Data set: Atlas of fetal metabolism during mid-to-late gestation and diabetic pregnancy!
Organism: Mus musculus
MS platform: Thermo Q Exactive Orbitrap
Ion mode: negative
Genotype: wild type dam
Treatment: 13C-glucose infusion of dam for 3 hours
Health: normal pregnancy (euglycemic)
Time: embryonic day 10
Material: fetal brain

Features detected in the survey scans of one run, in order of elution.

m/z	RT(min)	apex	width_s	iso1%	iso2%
211.000	9.68	2.1e4	19	-	-
535.944	9.68	2.0e4	16	-	-
573.946	9.68	1.8e4	19	-	-
356.997	9.74	1.4e5	19	-	-
198.987	9.74	1.4e5	23	-	-
742.065	9.74	8.8e4	16	-	-
262.031	9.74	6.0e4	19	-	-
154.997	9.74	3.9e4	26	-	-
317.097	9.74	3.9e4	13	-	-
313.033	9.74	3.3e4	39	-	-
309.505	9.74	2.6e4	19	-	-
583.962	9.74	2.3e4	22	-	-
415.073	9.74	1.6e4	13	-	-
254.912	9.79	2.0e5	67	-	-
373.098	9.79	6.8e4	19	-	-
647.912	9.79	6.1e4	35	32	-
339.034	9.79	4.5e4	39	-	-
275.087	9.79	2.8e4	13	-	-
314.878	9.79	2.5e4	23	-	-
294.027	9.79	1.8e4	13	-	-
302.145	9.84	1.1e5	20	-	-
393.005	9.84	6.2e4	20	-	-
349.052	9.84	5.8e4	26	-	-
372.116	9.84	4.0e4	16	-	-
745.891	9.84	3.0e4	35	-	-
215.055	9.84	2.5e4	29	-	-
407.051	9.84	1.9e4	13	-	-
235.044	9.84	1.8e4	16	-	-
550.938	9.84	1.8e4	29	-	-
169.085	9.84	1.6e4	388	-	-
272.922	9.84	1.4e4	16	-	-
511.102	9.90	1.0e5	16	-	-
149.007	9.90	7.8e4	23	-	-
316.032	9.90	6.0e4	23	-	-
182.934	9.90	5.9e4	86	-	-
259.011	9.90	1.8e4	36	-	-
563.110	9.90	1.6e4	13	-	-
151.036	9.95	2.6e5	20	-	-
184.984	9.95	2.2e5	29	13	-
174.945	9.95	1.2e5	83	-	-
288.082	9.95	1.2e5	20	-	-
461.025	9.95	1.1e5	16	-	-
314.904	9.95	9.6e4	26	-	-
489.073	9.95	8.8e4	13	27	-
130.031	9.95	8.5e4	20	-	-
325.064	9.95	6.8e4	17	-	-
443.014	9.95	6.8e4	13	-	-
423.040	9.95	5.1e4	17	-	-
260.124	9.95	4.8e4	23	-	-
154.973	9.95	4.6e4	17	-	-
187.994	9.95	3.7e4	26	-	-
336.886	9.95	3.2e4	20	-	-
282.961	9.95	3.2e4	19	-	-
521.017	9.95	2.6e4	13	-	-
252.923	9.95	2.5e4	20	-	-
151.538	9.95	2.3e4	13	-	-
475.085	9.95	1.9e4	13	-	-
232.892	9.95	1.6e4	16	-	-
232.901	9.95	1.4e4	17	-	-
338.064	10.01	1.7e5	20	12	-
168.979	10.01	1.4e5	20	-	-
409.006	10.01	1.1e5	17	-	-
238.909	10.01	3.2e4	29	-	-
495.107	10.01	3.0e4	17	-	-
182.008	10.01	2.9e4	29	-	-
223.023	10.01	2.7e4	23	-	-
393.070	10.01	2.6e4	16	-	-
499.985	10.01	2.5e4	13	-	-
513.119	10.01	2.5e4	13	-	-
220.898	10.01	1.7e4	17	-	-
216.914	10.01	1.6e4	13	-	-
96.959	10.06	8.3e4	42	-	-
195.006	10.06	7.1e4	20	-	-
211.995	10.06	2.7e4	13	-	-
411.022	10.06	2.5e4	16	-	-
330.021	10.06	2.2e4	32	-	-
380.013	10.06	2.2e4	20	-	-
172.023	10.06	1.8e4	13	-	-
112.998	10.06	1.4e4	247	-	-
405.125	10.06	1.3e4	17	-	-
289.066	10.12	1.4e5	16	-	-
118.997	10.12	8.9e4	39	-	-
313.002	10.12	8.9e4	33	-	-
298.962	10.12	7.6e4	20	-	-
374.949	10.12	4.6e4	16	-	-
618.536	10.12	2.8e4	16	61	-
747.068	10.12	2.7e4	13	-	-
182.980	10.12	2.3e4	67	-	-
851.056	10.12	1.9e4	13	-	-
390.979	10.12	1.9e4	27	-	-
179.018	10.12	1.3e4	20	-	-
236.022	10.17	2.5e5	16	11	-
731.100	10.17	1.6e5	20	33	11
667.061	10.17	1.4e5	17	43	52
307.149	10.17	1.3e5	33	12	-
306.065	10.17	1.3e5	17	30	-
99.988	10.17	7.0e4	20	-	-
829.076	10.17	5.6e4	20	31	-
807.094	10.17	5.2e4	20	-	-
569.548	10.17	5.0e4	20	48	-
